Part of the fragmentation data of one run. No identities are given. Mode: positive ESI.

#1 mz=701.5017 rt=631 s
136.9558 11
157.1216 13
184.0731 18
291.1273 13
295.1877 9
429.2809 9
488.3287 10
563.4980 12
589.3834 13
640.4598 10
646.4667 9
698.4698 11
699.5209 10
701.5069 100

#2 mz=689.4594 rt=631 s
81.0827 12
99.0820 12
137.0326 12
191.0686 12
224.1320 17
255.1244 14
309.1346 13
311.1353 12
469.3425 15
491.3204 12
549.4887 21
551.8338 13
686.6491 16
689.4550 100

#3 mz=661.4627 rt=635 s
109.1147 17
167.1083 18
195.0988 18
225.2018 19
234.1518 17
252.2693 18
267.1248 19
383.2372 28
405.2328 23
439.2133 22
489.3587 41
551.3391 18
552.3367 19
661.4669 100

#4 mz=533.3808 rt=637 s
189.0354 3
201.1621 3
264.2702 3
281.1546 3
281.2953 18
282.2797 100
299.3063 9
300.3009 3
301.7992 3
327.3481 3
336.8076 4
378.3012 3
531.5525 3
533.3766 10

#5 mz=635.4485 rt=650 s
183.8618 5
241.0747 6
259.1855 5
264.2674 10
282.2800 7
409.1848 5
411.1993 5
465.2560 6
521.3094 14
523.3168 21
524.3304 9
599.0075 5
633.4324 46
635.4494 100

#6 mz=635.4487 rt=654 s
67.9642 5
101.0727 5
221.0063 4
231.1953 5
262.9918 5
264.2660 5
387.9658 5
409.1864 6
521.3100 12
522.3105 8
523.3306 19
524.3216 11
633.4341 54
635.4496 100

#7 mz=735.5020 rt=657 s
115.0746 9
184.0752 15
193.0869 26
239.0917 31
240.0954 12
411.2382 9
615.5018 11
616.5313 9
619.4160 10
623.4008 12
676.4736 10
731.5261 16
733.4865 53
735.4969 100

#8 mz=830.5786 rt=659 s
87.0455 30
117.0873 13
118.0902 11
200.1204 14
305.1967 15
401.1901 12
415.2021 11
436.3036 13
716.3625 13
737.4948 12
767.5672 12
768.5545 13
828.5584 27
830.5776 100

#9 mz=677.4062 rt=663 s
116.9091 15
203.1346 18
280.3082 15
292.3032 14
307.2274 14
313.1828 13
490.2986 15
551.3281 27
565.3737 15
617.4598 13
619.4719 13
631.3979 21
675.5159 21
677.4092 100

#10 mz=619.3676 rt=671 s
132.0662 15
179.2045 17
207.9540 13
264.2693 38
282.2755 13
293.2683 15
362.3086 13
363.3006 14
540.0004 19
557.9968 19
573.4144 13
617.3931 35
617.5617 21
619.3652 100

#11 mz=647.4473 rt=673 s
193.0481 12
211.0602 26
213.0732 26
262.2528 11
264.2688 70
265.2720 12
282.2784 32
363.1699 12
475.3040 18
535.3235 26
536.3177 22
587.4223 18
588.4444 11
647.4463 100

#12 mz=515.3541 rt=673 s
159.0263 12
202.1046 12
228.2456 14
256.2586 12
257.2684 10
267.8104 12
273.1260 11
325.0391 11
336.7982 12
363.7890 11
418.8058 11
495.3071 11
513.5156 15
515.3517 100

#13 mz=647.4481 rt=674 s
157.1243 8
193.0444 12
211.0585 18
213.0724 19
252.2757 8
264.2673 70
265.2699 12
474.3000 10
475.3006 25
477.3183 9
535.3209 25
587.4211 21
630.6339 10
647.4494 100

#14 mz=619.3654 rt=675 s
257.2561 26
262.2526 35
264.2663 36
282.2723 38
540.0048 41
558.0082 33
573.3599 34
574.3547 28
602.5934 32
616.5594 35
617.4005 30
617.5421 29
617.5981 37
619.3691 100

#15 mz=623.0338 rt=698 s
117.0940 37
264.2703 60
274.9274 35
331.1963 51
351.2281 51
370.2400 37
393.9741 39
477.9899 37
478.9862 35
540.0081 100
558.0048 48
619.3654 58
620.3665 40
623.0359 70

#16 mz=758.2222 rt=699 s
149.0419 65
184.0717 99
239.0922 56
281.0519 52
282.0504 39
299.0660 100
300.0644 32
355.0710 54
359.0288 53
415.0355 88
429.0898 78
430.0865 38
503.1089 43
504.1120 33

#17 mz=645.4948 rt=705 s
97.1034 10
177.0845 9
243.9401 9
257.0013 11
264.2664 41
264.3088 9
280.2651 10
340.9959 9
396.8256 10
497.3978 10
530.3702 9
608.4199 100
609.4233 11
610.5741 10

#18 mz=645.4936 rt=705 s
177.0882 13
234.1422 18
264.2693 62
265.2722 15
280.2679 13
282.2786 24
283.2813 15
298.2794 13
383.0785 14
428.4240 13
498.3727 12
526.5080 14
608.4156 100
609.4182 16

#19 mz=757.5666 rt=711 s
87.0474 11
184.0725 67
239.0890 15
299.0657 19
300.0673 17
301.0624 11
355.0703 15
359.0254 14
360.0226 15
415.0361 16
417.0308 12
503.1088 11
645.4413 13
757.5664 100

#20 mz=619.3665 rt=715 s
226.1160 18
274.1133 14
319.0506 15
351.0170 16
453.1892 14
476.0209 13
540.0142 13
558.0117 27
559.0123 13
560.5315 13
573.3738 13
608.5680 15
617.4836 16
619.3724 100

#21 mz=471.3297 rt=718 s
107.1365 17
109.0980 15
143.1877 8
201.2409 12
201.7799 11
254.1317 9
297.1343 9
307.1057 9
311.2897 11
336.7949 9
341.2162 8
379.0823 8
469.4418 8
471.3315 100

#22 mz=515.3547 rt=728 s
82.9424 11
106.9638 11
204.0708 12
208.8781 12
256.2620 11
257.2698 11
281.1279 11
283.2640 32
298.8743 14
319.8139 13
387.7508 12
426.7890 12
513.3376 12
515.3541 100

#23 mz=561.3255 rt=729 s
137.0560 13
190.0316 18
237.1179 18
258.0926 15
282.2769 14
296.9841 15
396.3984 12
457.2821 14
500.3909 12
515.3185 45
558.4056 14
559.3828 47
559.5164 17
561.3231 100

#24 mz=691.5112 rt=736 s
241.0706 5
280.2719 6
399.1735 8
539.6030 6
577.3824 9
579.3862 9
580.4006 5
620.5351 5
623.3278 5
682.9182 5
688.1280 5
689.4414 13
689.4961 18
691.5104 100

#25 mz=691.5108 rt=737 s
112.1230 5
131.0332 5
171.0498 4
264.2665 5
309.3145 4
467.2718 9
505.0208 5
577.3715 8
579.3843 12
580.3933 5
626.6217 4
688.5495 4
689.4971 42
691.5096 100

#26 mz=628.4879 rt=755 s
109.1003 11
116.0705 10
171.1959 15
204.0966 10
213.0851 12
313.2644 11
526.3274 14
532.5112 37
559.2706 12
560.5017 100
560.6348 11
561.5027 32
563.4907 11
625.6235 11

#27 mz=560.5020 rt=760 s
121.0641 35
143.0718 43
184.0595 40
240.0788 39
242.2901 46
425.7277 39
485.0990 37
491.7767 38
515.3280 62
518.3149 37
529.3751 36
545.5782 38
558.2807 36
560.5096 100

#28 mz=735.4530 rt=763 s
101.0926 12
175.1324 13
185.0068 10
185.0822 10
233.1733 10
247.1141 9
289.2040 13
382.6708 9
517.5389 9
537.4000 17
538.4125 11
674.5797 9
689.4405 11
735.4496 100

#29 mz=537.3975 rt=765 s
123.1174 1
178.8353 1
241.2997 1
252.2681 3
262.2626 1
264.2692 20
264.3105 2
265.2729 5
282.2809 9
283.2802 2
310.3094 1
369.2129 2
448.8667 1
537.3966 100

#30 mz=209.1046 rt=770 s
125.0885 9
149.0751 11
149.9964 11
150.0669 100

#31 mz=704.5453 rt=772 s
177.1215 17
206.1375 18
227.1228 29
286.1460 27
293.1796 14
462.2835 33
495.2642 58
551.3259 89
607.3918 89
608.3914 20
663.4568 100
664.4543 20
685.4319 17
704.5485 15

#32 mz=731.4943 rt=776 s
115.0722 3
133.0846 3
159.0389 3
661.5957 2
685.4356 5
686.4384 100
686.5250 7
686.7062 3
687.4422 89
688.4463 19
689.4454 4
693.4145 3
705.4567 4
728.4692 4

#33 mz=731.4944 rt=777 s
184.0739 4
280.2452 3
641.2064 3
653.1917 3
663.4622 3
685.4236 7
686.4377 85
686.5090 5
687.4439 100
687.8618 3
688.4460 16
688.5241 3
689.4469 9
727.4804 3

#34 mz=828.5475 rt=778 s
124.0884 9
153.8478 9
163.0907 10
163.1288 11
165.1143 26
166.0965 100
167.0981 9
168.1043 9
168.1327 10
265.2708 9
630.6060 10
685.4329 11
772.4927 9
825.6430 9

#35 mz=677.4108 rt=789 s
80.9505 5
200.1193 6
240.1890 5
495.2577 6
537.3981 5
551.3252 31
560.5031 5
607.3905 80
608.3990 11
653.4569 5
663.4540 100
664.4597 36
665.4720 6
677.4103 14

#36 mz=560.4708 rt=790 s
107.0831 83
143.0142 77
202.8601 73
203.8977 59
226.9534 55
228.9523 53
234.8978 56
282.2856 85
388.1228 56
494.9982 56
500.5020 51
515.5109 57
516.3132 100
537.8544 65

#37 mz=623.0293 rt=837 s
249.9719 13
267.9340 11
288.9307 12
292.9289 15
353.9569 23
373.8596 12
434.9732 11
455.9846 14
475.9963 13
477.9891 45
540.0063 64
541.0145 20
558.0192 18
623.0297 100

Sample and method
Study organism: Homo sapiens
MS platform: maXis
Preparation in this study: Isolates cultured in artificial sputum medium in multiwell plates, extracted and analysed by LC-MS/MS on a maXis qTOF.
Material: culture
Medium: artificial sputum medium
Dataset: CF Strains ASM Media
Tags: Cystic Fibrosis, isolates, pathogen
